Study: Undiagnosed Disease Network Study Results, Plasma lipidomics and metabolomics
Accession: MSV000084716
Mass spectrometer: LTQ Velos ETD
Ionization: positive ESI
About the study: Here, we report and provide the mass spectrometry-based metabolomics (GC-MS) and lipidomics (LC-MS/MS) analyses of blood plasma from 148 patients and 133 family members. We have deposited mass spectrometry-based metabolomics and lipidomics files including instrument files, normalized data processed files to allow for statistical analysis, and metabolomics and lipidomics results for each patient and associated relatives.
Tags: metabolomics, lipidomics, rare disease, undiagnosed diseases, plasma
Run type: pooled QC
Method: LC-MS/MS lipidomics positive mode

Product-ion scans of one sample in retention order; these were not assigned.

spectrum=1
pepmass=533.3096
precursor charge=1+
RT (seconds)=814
M/Z | Relative intensity
515.427 | 1.00
524.821 | 0.46
516.328 | 0.38
473.382 | 0.30
475.126 | 0.25
514.812 | 0.17
497.283 | 0.15
403.292 | 0.14
487.422 | 0.12
498.375 | 0.10
445.297 | 0.10
471.340 | 0.09
489.245 | 0.08
459.349 | 0.06
521.630 | 0.06
419.307 | 0.06
431.367 | 0.06
345.265 | 0.05
421.176 | 0.05
271.187 | 0.05
347.297 | 0.05
327.180 | 0.05
307.265 | 0.05
501.390 | 0.05
375.291 | 0.05
359.260 | 0.04
417.373 | 0.04
343.183 | 0.04
377.367 | 0.04
287.232 | 0.04
263.197 | 0.04
457.278 | 0.04
429.377 | 0.04
360.352 | 0.04
363.285 | 0.04
433.377 | 0.04

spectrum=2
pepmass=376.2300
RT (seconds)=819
M/Z | Relative intensity
359.192 | 1.00
157.060 | 0.51
358.269 | 0.43
341.235 | 0.40
99.034 | 0.39
113.089 | 0.12
316.204 | 0.09
97.016 | 0.09
357.191 | 0.07
115.082 | 0.07
169.085 | 0.07
317.277 | 0.07
331.161 | 0.06
313.206 | 0.05
123.135 | 0.05
226.970 | 0.05
301.120 | 0.05
271.147 | 0.05
299.205 | 0.04
109.059 | 0.04
318.316 | 0.04
139.182 | 0.04
348.363 | 0.04
127.095 | 0.04
171.047 | 0.03
325.247 | 0.03
319.365 | 0.03

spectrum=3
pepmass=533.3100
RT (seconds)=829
M/Z | Relative intensity
515.311 | 1.00
524.771 | 0.52
473.240 | 0.32
516.253 | 0.31
475.130 | 0.24
403.291 | 0.23
445.370 | 0.16
497.351 | 0.15
498.322 | 0.11
343.215 | 0.10
489.214 | 0.09
457.327 | 0.08
459.325 | 0.07
487.289 | 0.07
521.943 | 0.06
433.184 | 0.06
419.345 | 0.06
333.249 | 0.06
417.401 | 0.05
525.483 | 0.05
347.208 | 0.05
527.406 | 0.05
311.304 | 0.05
265.197 | 0.05
255.191 | 0.05
359.215 | 0.05
317.025 | 0.05
349.070 | 0.05
345.259 | 0.05
431.355 | 0.05
329.207 | 0.04
401.190 | 0.04
295.070 | 0.04
456.682 | 0.04
443.199 | 0.04
387.089 | 0.04

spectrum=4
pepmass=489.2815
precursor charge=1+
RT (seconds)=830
M/Z | Relative intensity
471.411 | 1.00
480.798 | 0.62
472.319 | 0.57
377.057 | 0.34
429.137 | 0.24
431.256 | 0.24
317.180 | 0.22
359.193 | 0.13
454.245 | 0.13
470.660 | 0.12
445.248 | 0.12
401.257 | 0.12
415.324 | 0.10
453.345 | 0.09
387.228 | 0.08
389.391 | 0.08
255.182 | 0.08
443.343 | 0.07
481.455 | 0.07
478.131 | 0.07
285.197 | 0.06
253.136 | 0.06
361.278 | 0.06
375.295 | 0.06
461.470 | 0.06
307.224 | 0.06
343.367 | 0.05
373.139 | 0.05
249.197 | 0.05
357.283 | 0.05
335.166 | 0.05
457.285 | 0.05
235.200 | 0.05
328.254 | 0.05
399.368 | 0.05
123.153 | 0.05

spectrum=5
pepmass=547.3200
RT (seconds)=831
M/Z | Relative intensity
529.499 | 1.00
530.353 | 0.58
528.830 | 0.31
487.217 | 0.26
417.287 | 0.25
489.339 | 0.19
459.316 | 0.16
512.302 | 0.10
503.386 | 0.10
511.371 | 0.09
447.380 | 0.08
433.220 | 0.08
538.622 | 0.07
485.435 | 0.07
470.321 | 0.07
501.418 | 0.06
443.213 | 0.06
473.089 | 0.06
471.350 | 0.06
237.147 | 0.06
415.341 | 0.05
435.366 | 0.05
427.245 | 0.05
405.283 | 0.05
329.281 | 0.05
341.232 | 0.05
347.361 | 0.05
387.331 | 0.05
361.211 | 0.04
449.238 | 0.04
303.253 | 0.04
502.575 | 0.04
403.273 | 0.04
305.095 | 0.04
374.234 | 0.04
345.240 | 0.04

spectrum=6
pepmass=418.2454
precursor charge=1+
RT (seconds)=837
M/Z | Relative intensity
149.024 | 1.00
360.841 | 0.17
123.082 | 0.10
216.020 | 0.06
151.095 | 0.06
140.158 | 0.06
220.201 | 0.06
359.175 | 0.05
183.966 | 0.05
95.085 | 0.05

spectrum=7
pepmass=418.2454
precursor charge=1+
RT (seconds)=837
M/Z | Relative intensity
275.041 | 1.00
127.075 | 0.62
401.342 | 0.48
293.058 | 0.26
149.001 | 0.17
85.071 | 0.16
402.200 | 0.15
261.171 | 0.14
289.008 | 0.12
359.087 | 0.10
383.455 | 0.08
363.256 | 0.08
307.209 | 0.06
361.325 | 0.06
71.081 | 0.05
331.246 | 0.05
373.338 | 0.04
141.129 | 0.04
113.137 | 0.04
263.279 | 0.04
123.136 | 0.04
384.240 | 0.04
265.172 | 0.03

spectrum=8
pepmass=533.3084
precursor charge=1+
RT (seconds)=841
M/Z | Relative intensity
515.330 | 1.00
524.930 | 0.49
516.329 | 0.29
475.255 | 0.21
473.336 | 0.20
403.295 | 0.18
445.401 | 0.12
497.418 | 0.11
498.322 | 0.10
489.341 | 0.07
457.441 | 0.07
459.338 | 0.07
343.266 | 0.07
419.268 | 0.06
456.478 | 0.06
487.427 | 0.05
431.367 | 0.05
421.290 | 0.05
417.310 | 0.05
527.614 | 0.05
329.199 | 0.05
474.362 | 0.05
345.224 | 0.04
347.333 | 0.04
309.145 | 0.04
333.285 | 0.04
501.364 | 0.04
476.410 | 0.04
227.200 | 0.04
123.143 | 0.04
435.357 | 0.04
237.189 | 0.04
477.463 | 0.03
357.294 | 0.03
491.369 | 0.03
387.365 | 0.03

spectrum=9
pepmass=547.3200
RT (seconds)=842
M/Z | Relative intensity
529.482 | 1.00
530.319 | 0.67
417.237 | 0.27
487.289 | 0.26
528.656 | 0.24
489.299 | 0.23
459.293 | 0.16
471.334 | 0.15
503.360 | 0.12
511.366 | 0.12
512.266 | 0.10
357.064 | 0.10
501.404 | 0.09
470.372 | 0.08
473.280 | 0.08
447.349 | 0.07
538.427 | 0.07
305.187 | 0.07
123.134 | 0.07
485.355 | 0.07
435.168 | 0.07
345.272 | 0.06
303.218 | 0.06
488.309 | 0.06
333.301 | 0.06
375.342 | 0.06
403.427 | 0.06
399.387 | 0.06
502.561 | 0.05
433.277 | 0.05
389.333 | 0.05
257.175 | 0.05
363.129 | 0.05
515.486 | 0.05
443.370 | 0.05
277.209 | 0.04

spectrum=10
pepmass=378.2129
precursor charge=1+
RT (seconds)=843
M/Z | Relative intensity
360.221 | 1.00
361.204 | 0.81
157.113 | 0.41
99.057 | 0.40
115.112 | 0.36
248.189 | 0.35
318.243 | 0.27
123.126 | 0.23
125.137 | 0.14
290.073 | 0.13
155.166 | 0.13
231.170 | 0.12
343.166 | 0.12
109.106 | 0.12
334.205 | 0.12
311.239 | 0.12
348.674 | 0.12
320.179 | 0.11
137.157 | 0.11
131.023 | 0.10
171.166 | 0.09
139.063 | 0.09
142.172 | 0.09
319.129 | 0.09
269.256 | 0.09
301.269 | 0.09
93.120 | 0.08
331.238 | 0.07
288.137 | 0.07
195.165 | 0.07
321.170 | 0.07
126.851 | 0.07
316.290 | 0.06
209.195 | 0.06
159.084 | 0.05
153.156 | 0.05

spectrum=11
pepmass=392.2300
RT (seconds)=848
M/Z | Relative intensity
149.023 | 1.00
150.027 | 0.52
167.035 | 0.15
97.065 | 0.11
113.059 | 0.09
325.675 | 0.07
249.951 | 0.06
109.055 | 0.06
377.844 | 0.06
128.085 | 0.06
324.957 | 0.05
340.348 | 0.05

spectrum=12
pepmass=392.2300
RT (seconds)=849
M/Z | Relative intensity
280.179 | 1.00
148.984 | 0.99
374.285 | 0.71
279.248 | 0.66
150.102 | 0.63
375.233 | 0.55
113.130 | 0.40
114.139 | 0.23
99.060 | 0.23
262.227 | 0.23
167.071 | 0.23
357.209 | 0.18
109.125 | 0.13
315.331 | 0.11
97.132 | 0.10
123.148 | 0.10
341.231 | 0.10
261.127 | 0.10
346.169 | 0.09
168.146 | 0.09
356.272 | 0.08
384.274 | 0.08
332.105 | 0.08
305.172 | 0.07
72.079 | 0.07
211.252 | 0.06
334.255 | 0.06
141.171 | 0.06
304.295 | 0.06
157.110 | 0.06
169.199 | 0.06
287.204 | 0.06
335.217 | 0.06
246.014 | 0.05
281.158 | 0.05
115.148 | 0.05

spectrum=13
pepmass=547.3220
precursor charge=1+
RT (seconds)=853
M/Z | Relative intensity
529.233 | 1.00
530.297 | 0.65
417.201 | 0.23
489.325 | 0.21
487.367 | 0.17
512.355 | 0.15
459.313 | 0.11
511.348 | 0.08
485.326 | 0.07
503.505 | 0.07
415.309 | 0.07
515.372 | 0.06
305.048 | 0.06
433.278 | 0.06
313.226 | 0.06
435.181 | 0.06
486.730 | 0.06
538.469 | 0.06
362.192 | 0.06
401.360 | 0.06
473.228 | 0.05
501.474 | 0.05
493.888 | 0.05
211.136 | 0.05
327.190 | 0.05
361.401 | 0.05
377.407 | 0.05
303.215 | 0.05
289.214 | 0.04
448.912 | 0.04
375.212 | 0.04
341.244 | 0.04
347.272 | 0.04
471.356 | 0.04
387.168 | 0.04
123.109 | 0.04

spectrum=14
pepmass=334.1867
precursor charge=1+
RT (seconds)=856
M/Z | Relative intensity
317.124 | 1.00
316.259 | 0.40
101.064 | 0.28
97.077 | 0.28
169.140 | 0.26
171.130 | 0.21
115.133 | 0.20
167.175 | 0.18
149.119 | 0.18
215.140 | 0.15
299.291 | 0.12
113.010 | 0.11
131.058 | 0.10
155.025 | 0.09
157.079 | 0.09
288.240 | 0.08
298.340 | 0.08
109.151 | 0.08
204.124 | 0.08
141.106 | 0.07
181.215 | 0.07
165.201 | 0.07
187.121 | 0.06
229.147 | 0.06
274.095 | 0.06
137.083 | 0.06
125.120 | 0.05
111.094 | 0.05
81.034 | 0.05
257.237 | 0.05
306.157 | 0.05
225.160 | 0.05
205.102 | 0.04
139.144 | 0.04
220.188 | 0.04
276.297 | 0.04

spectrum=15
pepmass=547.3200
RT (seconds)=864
M/Z | Relative intensity
547.322 | 1.00
529.395 | 0.54
530.294 | 0.38
417.158 | 0.13
487.152 | 0.12
528.617 | 0.10
511.335 | 0.09
489.410 | 0.08
512.277 | 0.07
459.240 | 0.07
501.202 | 0.06
447.344 | 0.05
305.124 | 0.04
210.247 | 0.04
403.241 | 0.03
485.385 | 0.03
263.190 | 0.03
359.265 | 0.03
327.129 | 0.03
319.323 | 0.03
401.075 | 0.03
181.053 | 0.03
415.087 | 0.03
433.177 | 0.03
431.247 | 0.03
503.474 | 0.02
262.299 | 0.02
538.716 | 0.02
357.136 | 0.02
123.043 | 0.02
375.243 | 0.02
345.174 | 0.02
339.293 | 0.02
255.136 | 0.02
361.220 | 0.02
473.282 | 0.02

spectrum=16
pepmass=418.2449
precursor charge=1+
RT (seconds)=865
M/Z | Relative intensity
275.137 | 1.00
401.342 | 0.97
127.121 | 0.46
402.251 | 0.25
293.235 | 0.25
359.316 | 0.21
149.054 | 0.21
85.086 | 0.21
363.233 | 0.18
361.162 | 0.17
383.230 | 0.16
373.438 | 0.09
319.140 | 0.09
123.164 | 0.09
289.298 | 0.07
261.239 | 0.07
384.109 | 0.07
307.316 | 0.07
99.124 | 0.06
331.336 | 0.06
321.235 | 0.06
265.293 | 0.06
305.128 | 0.06
391.341 | 0.05
277.307 | 0.05
341.379 | 0.04
355.366 | 0.04
237.089 | 0.04
151.146 | 0.04
377.350 | 0.04
291.299 | 0.04
357.361 | 0.04
191.227 | 0.03
335.350 | 0.03
195.190 | 0.03
279.213 | 0.03

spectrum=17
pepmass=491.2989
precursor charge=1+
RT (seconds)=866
M/Z | Relative intensity
475.230 | 1.00
474.350 | 0.91
362.220 | 0.43
432.184 | 0.38
457.314 | 0.31
473.473 | 0.22
123.051 | 0.22
483.675 | 0.21
157.139 | 0.20
113.097 | 0.19
429.224 | 0.16
447.477 | 0.16
433.310 | 0.15
137.072 | 0.13
434.308 | 0.13
248.176 | 0.12
415.279 | 0.12
155.061 | 0.11
141.123 | 0.11
456.434 | 0.11
125.125 | 0.10
111.087 | 0.10
439.298 | 0.09
403.399 | 0.09
446.453 | 0.08
404.405 | 0.08
360.300 | 0.08
115.096 | 0.08
270.277 | 0.08
169.196 | 0.07
286.932 | 0.07
425.271 | 0.07
455.509 | 0.06
435.087 | 0.06
131.062 | 0.06
477.273 | 0.06

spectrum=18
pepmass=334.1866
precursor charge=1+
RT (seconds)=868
M/Z | Relative intensity
317.208 | 1.00
316.275 | 0.97
101.034 | 0.44
113.095 | 0.31
115.064 | 0.30
299.181 | 0.29
171.121 | 0.29
97.094 | 0.27
149.052 | 0.25
169.164 | 0.18
109.073 | 0.17
99.069 | 0.16
165.091 | 0.16
214.993 | 0.15
167.188 | 0.14
111.094 | 0.14
157.096 | 0.13
275.110 | 0.12
121.045 | 0.11
123.072 | 0.11
274.276 | 0.09
141.078 | 0.06
276.204 | 0.06
271.277 | 0.06
196.977 | 0.05
187.082 | 0.05
220.043 | 0.05
145.038 | 0.05
151.166 | 0.04
131.132 | 0.04
125.130 | 0.04
181.050 | 0.04
242.940 | 0.04
204.206 | 0.04
319.340 | 0.04
151.952 | 0.04

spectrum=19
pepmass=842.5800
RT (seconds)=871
M/Z | Relative intensity
824.623 | 1.00
783.562 | 0.46
825.479 | 0.33
784.584 | 0.31
806.595 | 0.30
184.177 | 0.26
834.204 | 0.25
810.862 | 0.24
656.605 | 0.23
654.561 | 0.22
833.420 | 0.19
782.645 | 0.18
807.617 | 0.18
465.377 | 0.16
742.451 | 0.16
726.957 | 0.14
711.614 | 0.14
608.742 | 0.14
712.544 | 0.14
674.369 | 0.14
710.674 | 0.14
562.358 | 0.13
327.090 | 0.13
451.369 | 0.13
463.310 | 0.12
702.678 | 0.12
522.345 | 0.11
631.759 | 0.10
753.814 | 0.10
381.041 | 0.10
637.547 | 0.10
541.516 | 0.10
528.689 | 0.09
723.975 | 0.09
697.581 | 0.09
527.353 | 0.09

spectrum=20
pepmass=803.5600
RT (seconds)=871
M/Z | Relative intensity
219.175 | 1.00
220.178 | 0.76
184.074 | 0.30
221.181 | 0.16

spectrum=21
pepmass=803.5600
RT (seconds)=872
M/Z | Relative intensity
219.126 | 1.00
786.320 | 0.86
220.131 | 0.80
221.134 | 0.19
730.556 | 0.14
784.846 | 0.09
729.665 | 0.07
203.129 | 0.06
204.082 | 0.05
561.301 | 0.04
562.278 | 0.04
184.000 | 0.03

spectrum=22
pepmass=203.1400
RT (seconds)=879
M/Z | Relative intensity
161.193 | 1.00
143.034 | 0.96
185.175 | 0.94
161.970 | 0.68
175.198 | 0.62
157.056 | 0.32
145.112 | 0.30
147.155 | 0.24
133.171 | 0.24
142.186 | 0.23
121.077 | 0.14
119.115 | 0.10
170.172 | 0.09
112.989 | 0.09
131.019 | 0.09
101.064 | 0.08
179.170 | 0.08
107.144 | 0.08
111.106 | 0.07
173.949 | 0.06
180.120 | 0.05
129.064 | 0.05

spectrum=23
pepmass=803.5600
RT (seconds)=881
M/Z | Relative intensity
219.174 | 1.00
220.178 | 0.76
184.074 | 0.42
221.181 | 0.16
185.077 | 0.05

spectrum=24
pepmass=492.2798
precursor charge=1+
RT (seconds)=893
M/Z | Relative intensity
474.441 | 1.00
475.272 | 0.61
362.231 | 0.39
447.321 | 0.31
457.332 | 0.27
432.415 | 0.24
113.153 | 0.15
157.096 | 0.15
456.249 | 0.13
111.129 | 0.13
248.158 | 0.12
483.935 | 0.12
417.169 | 0.12
415.355 | 0.10
115.065 | 0.10
345.249 | 0.09
123.036 | 0.09
270.170 | 0.09
141.084 | 0.09
431.511 | 0.08
439.340 | 0.08
445.852 | 0.08
434.412 | 0.08
404.368 | 0.07
425.332 | 0.07
153.133 | 0.07
239.111 | 0.06
139.106 | 0.06
448.219 | 0.06
137.057 | 0.06
99.060 | 0.06
429.290 | 0.05
255.276 | 0.05
155.131 | 0.05
227.238 | 0.05
477.403 | 0.05

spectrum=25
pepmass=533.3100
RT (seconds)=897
M/Z | Relative intensity
515.376 | 1.00
524.861 | 0.65
473.166 | 0.36
516.293 | 0.33
475.247 | 0.27
403.275 | 0.20
445.278 | 0.17
459.138 | 0.15
497.480 | 0.14
498.295 | 0.12
473.953 | 0.11
471.302 | 0.10
514.253 | 0.10
487.370 | 0.10
457.357 | 0.08
345.265 | 0.07
433.163 | 0.06
317.320 | 0.06
489.185 | 0.06
347.241 | 0.06
363.180 | 0.06
359.284 | 0.06
327.141 | 0.06
470.169 | 0.06
401.329 | 0.06
343.281 | 0.06
211.093 | 0.06
417.140 | 0.05
123.020 | 0.05
419.109 | 0.05
375.269 | 0.05
387.199 | 0.05
379.260 | 0.05
181.036 | 0.04
439.261 | 0.04
527.599 | 0.04

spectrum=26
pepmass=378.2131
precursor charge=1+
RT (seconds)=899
M/Z | Relative intensity
360.298 | 1.00
361.202 | 0.83
115.047 | 0.75
99.015 | 0.75
111.056 | 0.47
113.052 | 0.46
157.128 | 0.45
248.207 | 0.44
97.021 | 0.38
318.162 | 0.38
141.126 | 0.34
123.091 | 0.33
101.105 | 0.27
230.892 | 0.22
343.271 | 0.20
290.212 | 0.17
139.168 | 0.15
363.156 | 0.14
315.116 | 0.13
153.190 | 0.12
266.081 | 0.12
109.139 | 0.12
359.357 | 0.12
142.119 | 0.12
155.204 | 0.12
195.158 | 0.11
85.119 | 0.11
193.151 | 0.11
319.101 | 0.10
293.281 | 0.10
137.166 | 0.10
171.129 | 0.10
327.140 | 0.09
261.213 | 0.09
227.221 | 0.08
243.135 | 0.07

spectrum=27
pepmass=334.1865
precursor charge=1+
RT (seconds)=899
M/Z | Relative intensity
317.168 | 1.00
316.247 | 0.73
171.068 | 0.37
101.112 | 0.32
157.194 | 0.27
204.223 | 0.21
113.058 | 0.21
109.048 | 0.21
115.136 | 0.19
169.180 | 0.16
215.144 | 0.14
167.127 | 0.13
298.359 | 0.12
149.043 | 0.11
274.101 | 0.10
125.018 | 0.09
111.115 | 0.09
267.262 | 0.08
319.284 | 0.07
127.083 | 0.07
153.182 | 0.06
187.193 | 0.05
271.300 | 0.05
303.981 | 0.05
306.317 | 0.05
180.951 | 0.05
151.182 | 0.05
299.133 | 0.05
275.107 | 0.05
289.302 | 0.05
136.164 | 0.04
318.201 | 0.04
246.185 | 0.04
243.038 | 0.04
163.180 | 0.04
276.156 | 0.04

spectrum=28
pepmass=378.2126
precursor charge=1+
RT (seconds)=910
M/Z | Relative intensity
361.156 | 1.00
360.246 | 0.73
115.096 | 0.63
99.111 | 0.51
113.101 | 0.40
157.127 | 0.37
248.185 | 0.34
101.048 | 0.28
111.141 | 0.26
141.123 | 0.26
318.283 | 0.21
155.051 | 0.19
95.097 | 0.18
123.140 | 0.15
139.185 | 0.14
320.287 | 0.12
137.137 | 0.11
91.124 | 0.10
142.120 | 0.10
290.298 | 0.09
333.960 | 0.09
304.154 | 0.08
153.158 | 0.08
343.352 | 0.08
231.078 | 0.07
181.218 | 0.07
315.249 | 0.07
342.248 | 0.07
327.148 | 0.07
369.399 | 0.07
299.190 | 0.07
331.407 | 0.07
319.146 | 0.06
124.152 | 0.06
131.047 | 0.06
239.178 | 0.06

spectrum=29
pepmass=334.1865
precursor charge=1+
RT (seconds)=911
M/Z | Relative intensity
317.143 | 1.00
316.193 | 0.75
97.022 | 0.34
169.097 | 0.28
99.027 | 0.24
299.227 | 0.23
101.123 | 0.22
115.132 | 0.21
113.046 | 0.18
171.099 | 0.17
215.054 | 0.17
149.099 | 0.17
203.988 | 0.14
156.990 | 0.14
274.182 | 0.13
111.110 | 0.13
298.045 | 0.12
123.127 | 0.10
109.098 | 0.10
141.053 | 0.07
139.035 | 0.07
167.126 | 0.07
207.107 | 0.06
267.235 | 0.06
187.108 | 0.06
178.148 | 0.06
251.030 | 0.05
292.187 | 0.05
293.052 | 0.05
155.141 | 0.05
247.255 | 0.05
195.147 | 0.05
271.053 | 0.04
165.108 | 0.04
153.042 | 0.04
124.983 | 0.04

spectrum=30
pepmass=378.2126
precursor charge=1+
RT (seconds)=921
M/Z | Relative intensity
361.167 | 1.00
360.229 | 0.96
99.001 | 0.78
113.009 | 0.61
97.115 | 0.52
141.097 | 0.48
115.082 | 0.47
111.033 | 0.45
318.193 | 0.39
248.190 | 0.37
157.077 | 0.33
123.131 | 0.31
343.222 | 0.30
142.179 | 0.23
137.161 | 0.21
359.427 | 0.19
155.026 | 0.18
138.990 | 0.18
327.142 | 0.17
109.100 | 0.16
332.295 | 0.16
231.137 | 0.15
85.057 | 0.15
316.279 | 0.14
159.108 | 0.14
301.234 | 0.13
342.295 | 0.12
171.130 | 0.12
95.107 | 0.12
118.114 | 0.11
117.049 | 0.10
290.215 | 0.10
135.104 | 0.09
287.031 | 0.09
222.123 | 0.09
127.086 | 0.09
